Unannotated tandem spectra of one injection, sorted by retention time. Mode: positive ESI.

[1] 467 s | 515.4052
152.995:2 256.250:4 283.252:3 483.378:63 484.381:20 485.383:4 501.379:1 512.503:2 513.412:1 513.511:1 515.405:100

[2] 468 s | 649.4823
123.097:2 135.056:1 147.022:2 193.101:5 204.093:4 222.118:2 235.084:2 237.094:3 243.083:3 247.154:2 356.345:2 383.131:4 405.257:2 439.197:9 440.199:2 468.355:21 469.360:7 470.359:2 495.264:41 496.271:4 551.326:29 552.329:8 607.392:19 608.417:11 609.417:5 610.425:2 631.471:2 635.607:2 646.476:3 646.531:4 646.634:2 647.464:17 647.516:9 647.562:11 649.481:100

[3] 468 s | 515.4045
256.250:3 283.251:2 483.378:67 484.382:20 485.384:3 512.501:1 515.405:100

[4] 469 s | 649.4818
177.108:2 191.082:2 193.065:4 193.103:4 204.096:6 237.098:3 276.221:2 279.216:2 383.136:3 439.201:10 440.207:4 468.354:19 469.360:5 495.262:42 496.261:6 551.327:23 552.334:4 605.461:2 607.389:12 608.419:46 609.422:17 610.437:3 613.474:2 617.451:3 634.571:4 646.495:8 647.389:2 647.467:16 647.547:8 649.479:100

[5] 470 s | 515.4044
256.249:6 283.251:4 284.257:2 483.378:62 484.382:25 485.380:3 512.501:4 513.387:1 513.424:2 513.509:2 515.404:100

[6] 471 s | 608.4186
107.058:2 165.069:2 181.107:2 251.075:1 293.197:2 295.138:1 296.317:2 311.143:1 327.068:1 328.075:1 331.175:2 333.193:1 352.388:2 363.175:1 383.132:1 439.196:5 440.201:3 495.265:10 496.261:4 497.269:1 531.229:1 547.267:1 551.327:2 552.331:1 559.230:1 565.385:1 591.256:1 591.487:1 605.387:1 605.481:5 606.478:3 606.698:1 608.419:100

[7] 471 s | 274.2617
88.047:13 212.222:6 230.231:5 254.235:14 256.251:21 274.262:100

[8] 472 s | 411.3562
81.040:9 95.057:15 97.035:5 109.038:4 109.074:14 110.076:4 111.089:6 121.075:9 123.016:5 133.075:7 135.093:6 137.108:10 145.078:8 147.058:6 147.093:10 149.073:5 149.110:9 157.079:7 159.094:9 161.075:9 161.109:6 163.091:13 163.129:10 175.092:14 177.145:8 203.164:4 211.130:4 271.192:4 275.259:12 276.267:5 299.260:4 368.384:5 393.348:7 408.412:4 409.211:7 411.355:100

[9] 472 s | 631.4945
211.077:4 225.025:4 284.996:7 299.053:7 319.214:20 321.228:4 324.158:4 334.266:4 335.177:4 355.061:7 356.060:8 375.249:6 376.254:4 418.243:14 419.249:9 474.309:100 475.314:19 476.314:8 530.374:56 531.382:21 532.373:5 586.438:49 587.439:22 588.452:5 616.540:4 628.499:9 629.375:19 629.444:9 629.508:29 631.493:69

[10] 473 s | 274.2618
88.047:10 102.065:6 106.060:9 254.237:8 256.251:23 272.252:5 274.261:100

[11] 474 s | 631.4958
105.041:3 194.098:3 225.026:3 319.214:7 347.280:3 351.198:3 355.062:4 357.059:5 359.017:4 362.182:7 386.242:3 418.246:28 419.251:7 474.310:100 475.311:30 476.321:6 530.372:74 531.379:24 532.371:3 586.436:45 587.442:27 588.450:8 610.507:3 628.525:7 628.698:3 629.292:3 629.369:3 629.522:16 631.490:35

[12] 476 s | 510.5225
95.056:2 97.037:3 123.092:3 135.093:2 170.134:3 184.149:3 198.166:3 226.202:2 251.109:3 254.234:3 256.250:15 282.265:7 283.251:10 284.253:2 352.346:4 394.396:2 483.378:3 492.511:100 493.513:36 494.518:6 507.369:3 507.460:2 508.415:3 508.579:22

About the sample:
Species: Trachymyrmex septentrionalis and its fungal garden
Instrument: impact HD
Study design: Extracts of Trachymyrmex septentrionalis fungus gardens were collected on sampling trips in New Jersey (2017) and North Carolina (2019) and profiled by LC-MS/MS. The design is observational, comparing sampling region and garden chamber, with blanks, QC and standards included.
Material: fungus garden
Extract: dichloromethane:methanol 2:1
Latitude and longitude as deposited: 35.86 N, 78.76 W
Project: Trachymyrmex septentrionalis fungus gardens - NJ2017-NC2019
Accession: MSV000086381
